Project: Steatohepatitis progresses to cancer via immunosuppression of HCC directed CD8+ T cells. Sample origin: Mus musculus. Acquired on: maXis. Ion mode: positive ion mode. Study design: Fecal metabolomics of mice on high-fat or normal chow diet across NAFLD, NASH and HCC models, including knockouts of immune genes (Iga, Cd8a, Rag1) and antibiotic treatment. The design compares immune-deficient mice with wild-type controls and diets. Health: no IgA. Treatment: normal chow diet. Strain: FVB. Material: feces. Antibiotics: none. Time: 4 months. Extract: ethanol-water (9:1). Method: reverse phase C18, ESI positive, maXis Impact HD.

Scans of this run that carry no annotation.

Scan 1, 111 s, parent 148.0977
- 148.0981 <100>
- 146.0361 <3>
- 140.0820 <52>
- 136.0648 <3>
- 134.0425 <3>
- 127.0879 <3>
- 126.0634 <4>
- 125.0850 <4>
- 124.1175 <3>
- 124.0981 <4>
- 114.0618 <9>
- 113.0586 <55>
- 98.0701 <3>
- 98.0340 <10>

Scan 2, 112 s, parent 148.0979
- 148.0960 <100>
- 141.0867 <8>
- 140.0818 <72>
- 138.0697 <6>
- 136.0121 <5>
- 127.0696 <8>
- 126.0891 <5>
- 126.0682 <21>
- 114.0611 <7>
- 113.0577 <43>
- 110.0659 <4>
- 101.1080 <5>
- 98.0592 <4>
- 98.0338 <10>

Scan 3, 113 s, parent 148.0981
- 148.0974 <100>
- 145.0586 <5>
- 141.0860 <10>
- 140.0835 <59>
- 140.0317 <5>
- 130.0880 <4>
- 126.0948 <5>
- 126.0659 <4>
- 125.0534 <4>
- 113.0582 <46>
- 105.0001 <4>
- 98.0271 <7>
- 95.0880 <4>
- 93.0708 <4>

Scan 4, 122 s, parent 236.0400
- 236.0410 <29>
- 218.0792 <12>
- 217.0741 <41>
- 212.0731 <12>
- 204.1086 <12>
- 201.0966 <12>
- 192.0925 <13>
- 190.0548 <19>
- 174.0728 <16>
- 162.0544 <100>
- 160.0808 <19>
- 153.0969 <14>
- 148.0708 <12>
- 108.0645 <14>

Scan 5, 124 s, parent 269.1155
- 269.1180 <100>
- 252.0794 <34>
- 251.1292 <35>
- 247.1215 <33>
- 205.0975 <62>
- 191.0709 <39>
- 178.0843 <92>
- 163.0805 <33>
- 162.0576 <35>
- 150.0836 <33>
- 134.0980 <50>
- 130.0851 <48>
- 86.0981 <42>
- 84.0798 <36>

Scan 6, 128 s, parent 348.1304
- 348.1299 <100>
- 346.2628 <8>
- 346.1910 <8>
- 346.1307 <14>
- 331.1291 <43>
- 330.1201 <71>
- 329.1109 <11>
- 311.1025 <7>
- 289.1185 <7>
- 244.1086 <15>
- 235.0836 <7>
- 188.0730 <9>
- 132.0462 <9>
- 114.0665 <20>

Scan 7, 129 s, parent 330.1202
- 330.1166 <100>
- 328.2142 <14>
- 328.1741 <22>
- 328.1459 <16>
- 311.1048 <17>
- 285.1069 <18>
- 256.1799 <13>
- 244.1092 <31>
- 185.1632 <26>
- 173.1310 <14>
- 166.0500 <18>
- 133.0487 <18>
- 132.0444 <40>
- 116.0697 <20>

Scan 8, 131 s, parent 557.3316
- 557.3340 <100>
- 555.2507 <9>
- 439.1808 <9>
- 393.2852 <4>
- 344.1820 <10>
- 227.0992 <9>
- 214.1245 <13>
- 213.1241 <87>
- 209.0908 <5>
- 192.0746 <5>
- 191.0722 <28>
- 151.0774 <5>
- 129.1059 <5>
- 116.0696 <7>

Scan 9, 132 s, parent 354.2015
- 354.2023 <100>
- 352.1699 <27>
- 352.1344 <14>
- 338.1402 <14>
- 336.1890 <13>
- 334.1636 <21>
- 308.1991 <50>
- 291.1760 <12>
- 290.1877 <27>
- 236.1088 <15>
- 235.1120 <13>
- 196.0715 <15>
- 162.0934 <14>
- 116.0699 <17>

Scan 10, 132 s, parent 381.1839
- 381.1841 <100>
- 379.6676 <10>
- 379.1930 <19>
- 364.6761 <8>
- 361.2101 <10>
- 217.0676 <19>
- 199.0493 <10>
- 191.0831 <9>
- 183.0720 <10>
- 182.0812 <21>
- 175.0840 <11>
- 157.0994 <9>
- 137.0576 <7>
- 120.0458 <10>

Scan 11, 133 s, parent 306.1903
- 306.1914 <100>
- 304.2168 <30>
- 304.1811 <65>
- 304.1409 <64>
- 286.1250 <31>
- 261.1495 <32>
- 247.1761 <49>
- 228.1641 <30>
- 149.0690 <33>
- 136.0603 <35>
- 118.0476 <43>
- 116.0694 <49>
- 107.0516 <29>
- 86.0974 <44>

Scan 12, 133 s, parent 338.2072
- 338.2061 <100>
- 336.1779 <36>
- 336.1536 <20>
- 336.1196 <16>
- 322.1459 <19>
- 321.1434 <23>
- 292.2023 <26>
- 290.1495 <15>
- 258.1103 <14>
- 247.1803 <20>
- 246.0466 <17>
- 166.0840 <26>
- 162.0537 <15>
- 151.1113 <15>

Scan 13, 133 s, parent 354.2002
- 354.2034 <100>
- 352.2236 <18>
- 352.1753 <21>
- 352.1358 <22>
- 320.1099 <14>
- 309.1848 <17>
- 308.2001 <46>
- 290.1887 <14>
- 263.2388 <17>
- 224.0675 <16>
- 157.0692 <15>
- 130.0872 <15>
- 84.0790 <13>
- 84.0458 <13>

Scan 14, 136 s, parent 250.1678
- 250.1660 <29>
- 206.1207 <16>
- 198.1290 <6>
- 187.0802 <6>
- 176.1425 <9>
- 175.0882 <7>
- 135.0840 <6>
- 133.0809 <5>
- 130.1424 <6>
- 129.1395 <20>
- 121.0642 <6>
- 112.1104 <7>
- 107.0486 <100>
- 84.0802 <11>

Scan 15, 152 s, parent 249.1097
- 249.1090 <100>
- 247.1456 <5>
- 239.1367 <4>
- 231.1362 <4>
- 231.0585 <3>
- 218.0736 <4>
- 209.0891 <5>
- 204.1021 <4>
- 163.0938 <4>
- 155.1146 <9>
- 121.0895 <3>
- 121.0688 <4>
- 118.0887 <10>
- 84.0824 <7>

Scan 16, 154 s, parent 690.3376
- 690.3332 <88>
- 688.2781 <9>
- 687.2578 <10>
- 672.3264 <17>
- 636.3074 <11>
- 478.2211 <14>
- 460.2147 <9>
- 329.1161 <18>
- 311.1048 <11>
- 301.1214 <16>
- 248.0952 <25>
- 230.0835 <11>
- 214.1245 <15>
- 213.1243 <100>

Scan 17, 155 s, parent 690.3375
- 690.3367 <58>
- 672.3217 <11>
- 606.2915 <8>
- 460.2120 <6>
- 442.1960 <6>
- 424.1980 <14>
- 347.1330 <9>
- 329.1166 <6>
- 326.2061 <6>
- 248.0954 <20>
- 214.1236 <5>
- 213.1230 <100>
- 212.0771 <6>
- 164.0708 <6>

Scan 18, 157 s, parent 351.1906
- 349.2250 <18>
- 349.1786 <32>
- 334.2058 <17>
- 331.1809 <22>
- 217.1058 <19>
- 214.1073 <100>
- 213.1236 <17>
- 210.1124 <45>
- 181.0979 <19>
- 164.0729 <37>
- 163.0742 <22>
- 138.0925 <97>
- 136.0739 <16>
- 114.0640 <23>

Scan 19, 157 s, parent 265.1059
- 265.1057 <100>
- 255.1332 <13>
- 249.0771 <9>
- 220.1347 <9>
- 217.1309 <11>
- 158.1119 <9>
- 156.0747 <12>
- 149.0750 <8>
- 145.1013 <11>
- 136.0640 <9>
- 129.1039 <9>
- 129.0695 <9>
- 111.0780 <9>
- 95.0846 <13>

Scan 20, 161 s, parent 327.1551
- 327.1576 <83>
- 325.1653 <20>
- 310.1296 <15>
- 309.1436 <15>
- 292.1182 <81>
- 291.1305 <14>
- 274.1095 <23>
- 267.1329 <100>
- 264.1244 <29>
- 250.1071 <34>
- 224.1266 <16>
- 222.1124 <33>
- 182.0811 <71>
- 164.0706 <42>

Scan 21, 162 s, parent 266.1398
- 247.1100 <13>
- 242.0865 <13>
- 231.1359 <14>
- 223.1390 <15>
- 219.1440 <20>
- 172.1159 <15>
- 166.0881 <19>
- 145.0640 <12>
- 142.0854 <12>
- 127.0804 <14>
- 120.0794 <19>
- 118.0903 <20>
- 107.0477 <44>
- 100.0754 <100>

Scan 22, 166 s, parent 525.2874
- 525.2853 <100>
- 523.2671 <11>
- 523.2131 <6>
- 522.3444 <3>
- 522.2951 <4>
- 522.1608 <3>
- 521.6043 <3>
- 505.2140 <3>
- 498.8853 <3>
- 435.1605 <3>
- 235.1116 <3>
- 213.1232 <8>
- 193.0666 <3>
- 116.0699 <5>

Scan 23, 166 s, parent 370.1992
- 370.2000 <100>
- 368.2259 <35>
- 368.1884 <31>
- 368.1544 <23>
- 353.2145 <23>
- 353.1617 <18>
- 351.2088 <20>
- 350.2075 <27>
- 350.1689 <19>
- 213.1238 <18>
- 173.0950 <15>
- 137.0627 <17>
- 117.0754 <15>
- 116.0708 <22>

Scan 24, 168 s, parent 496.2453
- 496.2431 <100>
- 494.2733 <4>
- 494.2206 <5>
- 493.7112 <3>
- 493.2239 <4>
- 478.2269 <3>
- 409.1443 <6>
- 408.1452 <15>
- 352.0901 <5>
- 351.0883 <4>
- 325.1065 <4>
- 323.0915 <4>
- 177.0522 <4>
- 175.0379 <8>

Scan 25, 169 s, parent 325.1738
- 325.1722 <89>
- 323.2007 <100>
- 323.1634 <47>
- 309.0768 <27>
- 308.1500 <27>
- 292.1129 <51>
- 264.1276 <26>
- 200.0936 <38>
- 182.0820 <48>
- 164.0717 <43>
- 126.0925 <43>
- 96.0431 <50>
- 84.0793 <33>
- 83.0834 <34>

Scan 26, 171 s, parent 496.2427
- 496.2453 <100>
- 494.2821 <8>
- 494.2483 <8>
- 494.1545 <6>
- 493.7830 <6>
- 493.2644 <8>
- 493.1824 <5>
- 479.2289 <4>
- 459.1997 <4>
- 408.1409 <12>
- 351.0818 <6>
- 263.1408 <16>
- 257.0949 <4>
- 136.0783 <5>

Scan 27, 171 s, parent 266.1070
- 266.1045 <100>
- 264.1947 <10>
- 253.1089 <11>
- 250.0965 <11>
- 248.1025 <16>
- 247.1301 <12>
- 243.1168 <12>
- 203.0805 <13>
- 182.0492 <76>
- 161.1012 <10>
- 157.0775 <12>
- 137.0425 <13>
- 120.0826 <11>
- 107.0475 <12>

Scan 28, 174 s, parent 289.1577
- 289.1553 <100>
- 287.1509 <40>
- 270.1644 <19>
- 270.0811 <17>
- 243.1491 <35>
- 242.2063 <17>
- 236.1614 <17>
- 213.1207 <16>
- 191.0678 <17>
- 186.0519 <17>
- 185.1030 <17>
- 158.0629 <33>
- 129.0708 <17>
- 86.0945 <34>

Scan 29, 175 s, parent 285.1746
- 285.1775 <100>
- 278.1611 <19>
- 272.3173 <20>
- 267.1223 <25>
- 266.1362 <21>
- 255.1557 <23>
- 249.1462 <42>
- 239.1566 <34>
- 239.1099 <21>
- 211.1401 <19>
- 172.1140 <19>
- 161.0615 <20>
- 156.0592 <22>
- 123.0934 <20>

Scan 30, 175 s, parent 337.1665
- 337.1660 <100>
- 335.2240 <65>
- 335.1623 <53>
- 335.1010 <42>
- 319.1600 <90>
- 317.1643 <50>
- 239.1410 <46>
- 173.1346 <56>
- 171.1126 <60>
- 149.0736 <44>
- 143.1216 <56>
- 137.0950 <41>
- 120.0814 <73>
- 84.0802 <56>

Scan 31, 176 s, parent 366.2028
- 364.2577 <15>
- 364.2212 <42>
- 364.1896 <29>
- 348.1815 <22>
- 347.2419 <17>
- 347.1853 <100>
- 322.2119 <18>
- 276.2032 <19>
- 271.0987 <15>
- 245.1149 <14>
- 235.1198 <15>
- 227.1387 <15>
- 116.0718 <19>
- 86.0946 <16>

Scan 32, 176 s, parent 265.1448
- 265.1436 <100>
- 249.1487 <17>
- 248.0963 <36>
- 247.1384 <16>
- 244.1662 <17>
- 208.1351 <17>
- 182.0506 <17>
- 175.0727 <26>
- 161.1376 <20>
- 159.1143 <20>
- 144.0801 <20>
- 135.0438 <18>
- 114.0644 <18>
- 85.0288 <24>

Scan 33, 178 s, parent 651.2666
- 651.2670 <18>
- 607.2658 <7>
- 589.2651 <14>
- 322.1522 <18>
- 321.1450 <100>
- 304.1370 <7>
- 303.1339 <22>
- 287.1387 <10>
- 273.1227 <7>
- 261.1219 <26>
- 243.1124 <12>
- 192.0637 <7>
- 137.0595 <8>
- 120.0827 <7>

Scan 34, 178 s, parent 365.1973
- 363.2047 <100>
- 363.1633 <62>
- 349.1982 <46>
- 348.1858 <48>
- 347.1864 <88>
- 345.1660 <57>
- 331.1893 <54>
- 329.1751 <48>
- 319.1906 <49>
- 311.2162 <58>
- 302.1929 <46>
- 301.1827 <58>
- 285.1545 <51>
- 144.0847 <60>

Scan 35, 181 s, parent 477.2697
- 477.2665 <57>
- 475.2587 <21>
- 475.2106 <22>
- 474.2267 <12>
- 441.2000 <11>
- 363.2096 <12>
- 362.2070 <48>
- 328.1592 <13>
- 264.1379 <11>
- 263.1390 <100>
- 215.1413 <51>
- 187.1441 <64>
- 120.0806 <27>
- 116.0696 <54>

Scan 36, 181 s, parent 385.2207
- 385.2200 <100>
- 383.2105 <18>
- 383.1621 <18>
- 368.1999 <12>
- 367.1825 <11>
- 366.2127 <12>
- 366.1873 <13>
- 365.1933 <28>
- 347.1856 <19>
- 311.1633 <11>
- 301.1807 <17>
- 255.0900 <12>
- 123.0821 <17>
- 116.0665 <11>

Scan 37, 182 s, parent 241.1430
- 241.1415 <100>
- 233.1773 <15>
- 231.1257 <15>
- 224.1474 <16>
- 190.1231 <13>
- 181.0990 <14>
- 166.1324 <26>
- 156.0698 <19>
- 152.0687 <23>
- 132.0878 <15>
- 123.0788 <13>
- 91.0642 <14>
- 84.0823 <28>
- 81.0704 <13>

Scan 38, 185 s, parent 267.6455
- 266.0957 <33>
- 251.1384 <37>
- 250.8197 <29>
- 244.1058 <36>
- 241.2010 <31>
- 237.1473 <32>
- 235.2383 <36>
- 173.0962 <39>
- 157.0772 <30>
- 156.0772 <100>
- 139.0540 <36>
- 110.0721 <44>
- 107.0487 <59>
- 85.0630 <45>

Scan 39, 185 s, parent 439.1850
- 439.1891 <100>
- 437.2356 <27>
- 437.1721 <15>
- 436.7343 <13>
- 436.2566 <15>
- 422.1650 <22>
- 392.1248 <11>
- 335.1226 <13>
- 323.0857 <22>
- 270.1136 <12>
- 218.1113 <11>
- 203.0685 <14>
- 161.1355 <11>
- 116.0707 <12>

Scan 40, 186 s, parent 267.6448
- 251.1320 <27>
- 250.1408 <25>
- 234.0569 <26>
- 233.2854 <22>
- 222.0879 <21>
- 205.1027 <42>
- 191.0680 <23>
- 180.1154 <20>
- 173.0964 <49>
- 171.0612 <22>
- 170.1133 <22>
- 156.0775 <100>
- 121.0632 <20>
- 110.0704 <42>

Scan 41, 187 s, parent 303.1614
- 301.1535 <11>
- 285.1488 <20>
- 267.1350 <24>
- 257.1623 <11>
- 239.1080 <38>
- 197.1396 <12>
- 191.1079 <22>
- 189.1098 <11>
- 180.1040 <23>
- 173.0965 <31>
- 155.0768 <11>
- 147.0817 <43>
- 145.1022 <16>
- 133.0639 <100>

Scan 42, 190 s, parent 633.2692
- 631.2414 <13>
- 630.3098 <9>
- 317.1385 <25>
- 300.1283 <8>
- 299.1306 <24>
- 282.1183 <17>
- 281.1166 <100>
- 279.1132 <8>
- 257.1331 <12>
- 256.0787 <8>
- 239.1016 <8>
- 213.1177 <8>
- 205.0879 <18>
- 133.0662 <15>

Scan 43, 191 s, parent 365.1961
- 365.1955 <100>
- 363.1986 <50>
- 363.1661 <42>
- 363.1149 <24>
- 349.1983 <37>
- 348.1833 <22>
- 347.1840 <56>
- 345.1846 <29>
- 301.1801 <34>
- 237.1609 <32>
- 158.0599 <21>
- 149.0242 <23>
- 99.0791 <21>
- 84.0807 <22>

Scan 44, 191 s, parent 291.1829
- 271.1552 <60>
- 271.1151 <57>
- 255.1611 <100>
- 234.1567 <50>
- 230.1545 <89>
- 219.1407 <53>
- 211.1316 <62>
- 209.1586 <52>
- 183.0554 <65>
- 143.0637 <52>
- 135.1163 <50>
- 125.0932 <51>
- 95.0870 <75>
- 86.0954 <50>

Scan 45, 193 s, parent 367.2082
- 365.1983 <100>
- 349.1878 <51>
- 348.2019 <83>
- 347.1848 <61>
- 341.1229 <51>
- 311.2201 <56>
- 301.1816 <77>
- 293.2091 <64>
- 291.1537 <54>
- 283.1700 <60>
- 275.1978 <69>
- 135.0316 <51>
- 109.0623 <59>
- 84.0811 <50>

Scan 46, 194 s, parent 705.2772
- 705.2738 <100>
- 703.3174 <14>
- 702.2752 <9>
- 617.2235 <8>
- 616.2358 <11>
- 579.2064 <13>
- 578.2145 <21>
- 462.1808 <11>
- 461.1705 <20>
- 443.1592 <36>
- 426.1399 <9>
- 253.1324 <7>
- 252.1261 <9>
- 170.0602 <7>

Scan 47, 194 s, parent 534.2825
- 534.2817 <100>
- 532.2857 <14>
- 532.1893 <8>
- 531.2671 <16>
- 531.2248 <8>
- 507.2537 <8>
- 490.2927 <8>
- 315.1284 <8>
- 219.1139 <8>
- 215.1306 <9>
- 205.0548 <7>
- 156.0774 <17>
- 133.1004 <8>
- 110.0715 <9>

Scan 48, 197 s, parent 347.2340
- 347.2320 <100>
- 345.1837 <15>
- 329.1456 <7>
- 328.2476 <7>
- 315.1981 <7>
- 304.2011 <10>
- 291.1973 <8>
- 243.1509 <8>
- 194.1156 <8>
- 180.1024 <8>
- 176.1459 <11>
- 145.0648 <7>
- 130.0677 <8>
- 84.0811 <7>

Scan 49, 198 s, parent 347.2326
- 347.2349 <100>
- 345.1440 <19>
- 313.1013 <15>
- 304.1903 <23>
- 293.2093 <14>
- 286.1006 <16>
- 275.2024 <14>
- 225.1313 <16>
- 176.1454 <15>
- 164.0601 <13>
- 162.0511 <13>
- 147.1183 <29>
- 130.0649 <21>
- 86.0930 <20>

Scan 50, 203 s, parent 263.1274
- 263.1284 <100>
- 245.1192 <37>
- 245.0977 <15>
- 221.1575 <16>
- 217.1229 <31>
- 185.0972 <14>
- 169.0749 <16>
- 161.0602 <19>
- 156.0773 <19>
- 139.0755 <19>
- 131.0947 <16>
- 125.0579 <33>
- 120.0803 <19>
- 109.1007 <15>

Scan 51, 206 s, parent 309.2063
- 309.2091 <100>
- 307.2131 <24>
- 300.1988 <19>
- 295.0920 <22>
- 293.2075 <44>
- 291.1977 <41>
- 275.2044 <55>
- 273.1829 <30>
- 267.0998 <22>
- 263.1968 <19>
- 203.1491 <24>
- 155.1053 <20>
- 129.0732 <22>
- 121.0993 <24>

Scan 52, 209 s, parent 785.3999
- 785.3994 <100>
- 574.2917 <13>
- 573.2843 <38>
- 545.2797 <11>
- 420.1618 <7>
- 413.2034 <6>
- 407.1974 <20>
- 388.2112 <10>
- 387.2088 <24>
- 383.2069 <6>
- 288.1378 <26>
- 260.1422 <8>
- 213.1219 <20>
- 132.0825 <51>

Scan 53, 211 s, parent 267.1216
- 267.1230 <100>
- 256.0824 <13>
- 251.1216 <14>
- 233.1514 <17>
- 222.1063 <14>
- 213.1308 <14>
- 203.1441 <16>
- 197.0460 <15>
- 187.1448 <14>
- 159.0820 <20>
- 154.0502 <17>
- 133.0647 <18>
- 107.0483 <15>
- 107.0384 <14>

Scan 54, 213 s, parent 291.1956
- 291.1922 <100>
- 275.1590 <15>
- 273.1883 <38>
- 265.1103 <15>
- 255.1644 <27>
- 213.1535 <17>
- 167.0403 <15>
- 166.0830 <22>
- 149.0916 <26>
- 147.0815 <29>
- 144.0897 <21>
- 121.0642 <19>
- 84.0820 <20>
- 81.0673 <21>

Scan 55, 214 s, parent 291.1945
- 291.1951 <100>
- 273.1819 <13>
- 166.0963 <12>
- 161.0963 <12>
- 156.0784 <14>
- 144.1010 <17>
- 137.0972 <14>
- 125.0935 <18>
- 121.0647 <16>
- 114.0686 <13>
- 110.0702 <17>
- 109.0634 <15>
- 95.0865 <15>
- 84.0794 <12>

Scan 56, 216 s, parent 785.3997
- 785.4029 <100>
- 575.2894 <5>
- 574.2850 <7>
- 573.2825 <39>
- 546.3001 <4>
- 545.2853 <8>
- 388.2076 <9>
- 387.2054 <52>
- 288.1384 <28>
- 260.1449 <10>
- 214.1248 <7>
- 213.1242 <20>
- 133.0868 <6>
- 132.0844 <65>

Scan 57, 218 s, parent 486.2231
- 486.2232 <40>
- 484.3011 <56>
- 483.2865 <6>
- 467.2969 <5>
- 350.1399 <14>
- 349.1382 <100>
- 345.1435 <46>
- 304.1189 <6>
- 261.1608 <5>
- 229.1595 <6>
- 182.0820 <20>
- 168.0642 <15>
- 138.0905 <8>
- 124.0763 <6>

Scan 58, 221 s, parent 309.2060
- 307.1987 <46>
- 291.1975 <100>
- 279.1492 <20>
- 275.2069 <26>
- 274.1915 <19>
- 219.1373 <23>
- 218.1528 <22>
- 217.1538 <19>
- 196.1380 <25>
- 189.1497 <21>
- 185.1062 <23>
- 139.1105 <30>
- 131.0858 <41>
- 121.0645 <25>

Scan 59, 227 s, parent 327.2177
- 327.2148 <34>
- 325.2020 <39>
- 311.1008 <64>
- 309.2085 <32>
- 291.1947 <100>
- 255.1173 <23>
- 243.1486 <27>
- 217.1829 <24>
- 185.1156 <26>
- 183.1262 <26>
- 160.0685 <23>
- 149.0936 <28>
- 125.0952 <36>
- 110.0712 <33>

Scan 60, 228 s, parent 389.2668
- 389.2627 <75>
- 387.1894 <40>
- 387.1592 <48>
- 371.2596 <52>
- 371.1838 <34>
- 353.2428 <100>
- 288.0954 <36>
- 285.1046 <44>
- 283.2087 <40>
- 225.0923 <35>
- 201.1655 <35>
- 159.1142 <37>
- 151.1137 <35>
- 123.1150 <38>

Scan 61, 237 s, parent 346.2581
- 346.2540 <100>
- 344.2229 <36>
- 344.1903 <16>
- 344.1399 <16>
- 338.2186 <18>
- 303.1988 <14>
- 303.1346 <18>
- 293.2169 <26>
- 276.1345 <14>
- 257.1270 <15>
- 160.1328 <13>
- 157.1037 <24>
- 153.0779 <15>
- 125.0989 <16>

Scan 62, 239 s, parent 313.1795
- 313.1796 <39>
- 311.2400 <58>
- 277.2130 <27>
- 267.1729 <100>
- 266.2226 <24>
- 265.2224 <27>
- 225.1257 <32>
- 212.1176 <35>
- 211.1136 <34>
- 187.1141 <23>
- 181.1022 <23>
- 147.0844 <25>
- 142.0802 <29>
- 84.0791 <41>

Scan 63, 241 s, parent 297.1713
- 297.1712 <100>
- 285.1615 <32>
- 284.1402 <11>
- 275.1328 <22>
- 269.1266 <16>
- 224.1378 <21>
- 211.1257 <24>
- 210.1150 <26>
- 164.0719 <12>
- 126.0900 <74>
- 125.0851 <44>
- 124.0762 <30>
- 110.0617 <10>
- 107.0472 <10>

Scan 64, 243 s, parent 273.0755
- 273.0776 <100>
- 256.1338 <6>
- 255.0661 <14>
- 244.1162 <6>
- 184.1184 <6>
- 179.0349 <18>
- 151.0407 <17>
- 147.0482 <6>
- 140.0746 <7>
- 132.0639 <6>
- 130.0666 <6>
- 123.0425 <19>
- 118.0875 <7>
- 109.0966 <6>

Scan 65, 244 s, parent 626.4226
- 626.4252 <100>
- 624.2898 <4>
- 623.3006 <5>
- 608.4039 <6>
- 495.3312 <6>
- 400.2531 <6>
- 298.2151 <11>
- 228.1721 <5>
- 227.1745 <5>
- 216.1342 <5>
- 199.1816 <6>
- 198.1275 <4>
- 185.1252 <5>
- 115.0854 <5>

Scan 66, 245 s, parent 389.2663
- 387.2478 <44>
- 378.2518 <44>
- 373.2722 <97>
- 372.2728 <32>
- 371.2577 <100>
- 369.2257 <41>
- 355.2661 <44>
- 337.2413 <45>
- 271.2121 <35>
- 261.1426 <39>
- 159.1182 <34>
- 157.1038 <42>
- 118.1228 <52>
- 93.0713 <32>

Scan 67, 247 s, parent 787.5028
- 787.5042 <100>
- 784.4064 <6>
- 784.2963 <6>
- 595.2107 <4>
- 452.2219 <5>
- 447.2746 <6>
- 425.1755 <5>
- 393.1710 <5>
- 334.1219 <4>
- 316.1387 <4>
- 313.1755 <5>
- 239.1493 <4>
- 135.1178 <5>
- 123.1163 <6>

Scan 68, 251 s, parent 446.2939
- 444.3169 <39>
- 444.2719 <88>
- 444.1973 <61>
- 430.2772 <46>
- 428.2832 <39>
- 427.1613 <48>
- 371.2651 <63>
- 293.2130 <46>
- 173.1264 <45>
- 156.0775 <39>
- 150.0588 <93>
- 145.1060 <43>
- 136.0642 <100>
- 118.0852 <63>

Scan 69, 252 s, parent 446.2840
- 444.7634 <38>
- 444.2619 <81>
- 404.2912 <42>
- 395.2887 <36>
- 336.2354 <38>
- 271.1611 <36>
- 187.0806 <42>
- 178.0576 <36>
- 173.1286 <59>
- 156.0811 <38>
- 136.0623 <100>
- 135.1163 <39>
- 131.0860 <36>
- 118.0869 <44>

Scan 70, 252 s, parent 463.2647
- 461.2639 <100>
- 460.2777 <51>
- 448.2968 <39>
- 445.2750 <54>
- 443.2763 <57>
- 287.2006 <39>
- 271.2100 <46>
- 269.1868 <58>
- 185.1318 <43>
- 177.0520 <39>
- 161.1350 <40>
- 152.0552 <58>
- 149.1039 <39>
- 131.0867 <38>

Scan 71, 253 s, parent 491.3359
- 491.3334 <82>
- 489.3200 <57>
- 473.3199 <100>
- 472.2755 <45>
- 471.3173 <79>
- 437.3069 <38>
- 427.3244 <43>
- 231.1771 <37>
- 201.1630 <42>
- 191.1429 <69>
- 185.1339 <61>
- 171.1152 <45>
- 133.1016 <37>
- 119.0863 <52>

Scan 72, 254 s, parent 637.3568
- 637.3565 <49>
- 635.3402 <69>
- 593.3296 <26>
- 591.3202 <44>
- 589.3048 <66>
- 511.2631 <29>
- 510.2629 <21>
- 468.2460 <45>
- 467.2401 <42>
- 466.2338 <74>
- 465.2234 <36>
- 464.2192 <32>
- 387.1912 <100>
- 358.1562 <20>

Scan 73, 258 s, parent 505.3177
- 505.3191 <100>
- 503.3082 <47>
- 502.3041 <52>
- 488.2904 <53>
- 487.3002 <78>
- 485.3308 <91>
- 467.3196 <64>
- 451.2887 <57>
- 441.2986 <83>
- 215.1434 <64>
- 199.1488 <54>
- 187.1509 <59>
- 185.1342 <46>
- 175.1119 <48>

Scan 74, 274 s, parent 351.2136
- 351.2131 <100>
- 336.2296 <16>
- 332.2201 <12>
- 331.1905 <16>
- 317.1736 <13>
- 303.1943 <11>
- 295.1635 <12>
- 294.1538 <12>
- 287.1956 <16>
- 264.1675 <12>
- 229.1255 <18>
- 199.1475 <17>
- 179.0894 <13>
- 123.1162 <18>

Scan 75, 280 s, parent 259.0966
- 259.0981 <64>
- 241.0905 <16>
- 185.0671 <5>
- 167.0893 <4>
- 166.0571 <11>
- 165.0576 <17>
- 150.0870 <6>
- 150.0627 <10>
- 149.0605 <100>
- 138.0240 <4>
- 137.0586 <18>
- 122.0648 <4>
- 121.0628 <64>
- 119.0504 <7>

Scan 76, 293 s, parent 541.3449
- 541.3484 <100>
- 539.3850 <11>
- 539.3275 <19>
- 539.2758 <18>
- 538.3300 <17>
- 523.3351 <17>
- 487.3293 <19>
- 457.3046 <16>
- 393.2128 <12>
- 391.2866 <17>
- 373.2747 <35>
- 355.2599 <17>
- 344.2600 <12>
- 337.2481 <16>

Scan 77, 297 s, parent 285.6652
- 274.1608 <18>
- 272.1591 <84>
- 263.1552 <23>
- 260.1477 <87>
- 251.1394 <81>
- 251.0938 <18>
- 242.1355 <81>
- 236.1336 <22>
- 233.1278 <88>
- 225.1287 <21>
- 224.1264 <100>
- 215.1191 <58>
- 206.1148 <18>
- 205.1035 <19>

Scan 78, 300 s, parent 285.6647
- 283.1646 <46>
- 274.1589 <22>
- 272.1554 <62>
- 263.1485 <55>
- 260.1452 <88>
- 254.1264 <15>
- 251.1402 <99>
- 242.1357 <67>
- 233.1330 <70>
- 224.1254 <100>
- 215.1191 <64>
- 206.1107 <22>
- 159.1186 <14>
- 148.0565 <14>

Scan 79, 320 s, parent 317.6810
- 315.6803 <20>
- 315.1771 <43>
- 306.6642 <30>
- 306.1728 <43>
- 303.6685 <100>
- 295.1240 <16>
- 286.1590 <18>
- 274.1557 <23>
- 265.1468 <18>
- 247.1292 <22>
- 245.0769 <20>
- 234.1486 <19>
- 225.1379 <18>
- 119.0836 <30>

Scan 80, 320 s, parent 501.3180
- 501.3118 <89>
- 499.3285 <48>
- 499.3041 <61>
- 485.3279 <70>
- 478.7995 <56>
- 464.2841 <77>
- 457.3364 <57>
- 455.3227 <50>
- 447.2398 <56>
- 219.1368 <56>
- 205.1616 <47>
- 203.1804 <56>
- 187.1479 <55>
- 175.1479 <100>

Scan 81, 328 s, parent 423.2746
- 423.2768 <89>
- 421.2146 <18>
- 406.3189 <18>
- 405.3082 <27>
- 405.2611 <100>
- 404.2169 <23>
- 371.1795 <23>
- 351.2300 <22>
- 257.1921 <20>
- 213.1631 <19>
- 185.1372 <25>
- 159.1187 <32>
- 147.1154 <17>
- 131.1163 <31>

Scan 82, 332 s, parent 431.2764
- 431.2773 <100>
- 429.3690 <3>
- 429.3323 <4>
- 429.2638 <16>
- 429.2133 <3>
- 428.7681 <11>
- 411.3298 <5>
- 411.2881 <3>
- 411.2169 <4>
- 393.2837 <3>
- 374.2635 <3>
- 373.2746 <3>
- 147.1186 <3>
- 123.1193 <3>

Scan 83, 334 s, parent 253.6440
- 242.1382 <94>
- 233.1288 <39>
- 225.1300 <32>
- 224.1269 <100>
- 220.1164 <37>
- 219.0503 <32>
- 215.1174 <26>
- 201.0601 <30>
- 198.1490 <35>
- 185.0482 <27>
- 178.0862 <32>
- 170.0772 <64>
- 163.0747 <28>
- 157.9853 <29>

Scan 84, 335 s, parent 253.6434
- 245.0410 <42>
- 242.1426 <81>
- 236.0699 <54>
- 235.1168 <42>
- 234.1919 <42>
- 233.1332 <100>
- 226.1687 <47>
- 217.0710 <46>
- 199.1363 <39>
- 176.0248 <39>
- 171.0955 <59>
- 169.0466 <41>
- 147.1152 <49>
- 133.0988 <39>

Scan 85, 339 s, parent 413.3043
- 413.3083 <100>
- 411.2833 <24>
- 411.2433 <18>
- 397.3125 <10>
- 395.2929 <15>
- 385.7188 <11>
- 371.1987 <15>
- 253.1956 <13>
- 204.1079 <12>
- 195.1188 <10>
- 133.1002 <10>
- 131.0844 <20>
- 95.0834 <18>
- 93.0705 <20>

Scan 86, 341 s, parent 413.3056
- 413.3004 <100>
- 411.3578 <19>
- 411.2659 <23>
- 411.1812 <20>
- 396.3088 <17>
- 357.2822 <19>
- 277.2174 <17>
- 255.2171 <21>
- 181.0972 <16>
- 178.0662 <16>
- 161.1342 <36>
- 159.1175 <26>
- 147.1173 <18>
- 135.1161 <20>

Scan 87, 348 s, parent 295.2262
- 295.2299 <100>
- 293.2206 <14>
- 288.1321 <12>
- 278.1531 <12>
- 277.2213 <37>
- 277.1851 <23>
- 276.2181 <11>
- 275.1534 <12>
- 249.1780 <12>
- 199.0961 <13>
- 184.1210 <18>
- 146.0742 <11>
- 125.0918 <14>
- 123.0435 <21>

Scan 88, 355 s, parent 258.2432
- 258.2401 <100>
- 249.1435 <9>
- 234.1387 <38>
- 228.2381 <31>
- 225.1320 <20>
- 212.2318 <12>
- 211.0892 <12>
- 204.1095 <9>
- 193.1223 <10>
- 177.1655 <9>
- 158.0627 <9>
- 153.0635 <11>
- 151.0678 <10>
- 81.0684 <9>

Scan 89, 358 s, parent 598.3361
- 596.4225 <6>
- 580.3298 <6>
- 576.2908 <6>
- 575.2914 <12>
- 565.3027 <5>
- 547.2870 <8>
- 355.2609 <13>
- 303.1721 <11>
- 209.0671 <15>
- 208.0599 <100>
- 190.0510 <36>
- 180.1013 <17>
- 162.0564 <77>
- 146.0583 <12>

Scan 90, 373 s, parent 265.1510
- 254.1422 <59>
- 244.1341 <77>
- 243.2132 <55>
- 235.1133 <55>
- 233.1304 <56>
- 224.1266 <100>
- 216.1233 <48>
- 194.0933 <53>
- 190.0915 <62>
- 186.0934 <47>
- 186.0490 <49>
- 169.0723 <74>
- 137.0616 <85>
- 97.0979 <45>

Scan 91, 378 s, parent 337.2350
- 337.2325 <100>
- 335.2190 <57>
- 335.1789 <12>
- 317.6964 <8>
- 301.1789 <9>
- 283.1600 <9>
- 275.0995 <9>
- 266.8691 <9>
- 265.1937 <10>
- 247.1364 <11>
- 235.1245 <10>
- 221.1197 <9>
- 203.1099 <13>
- 185.1339 <10>
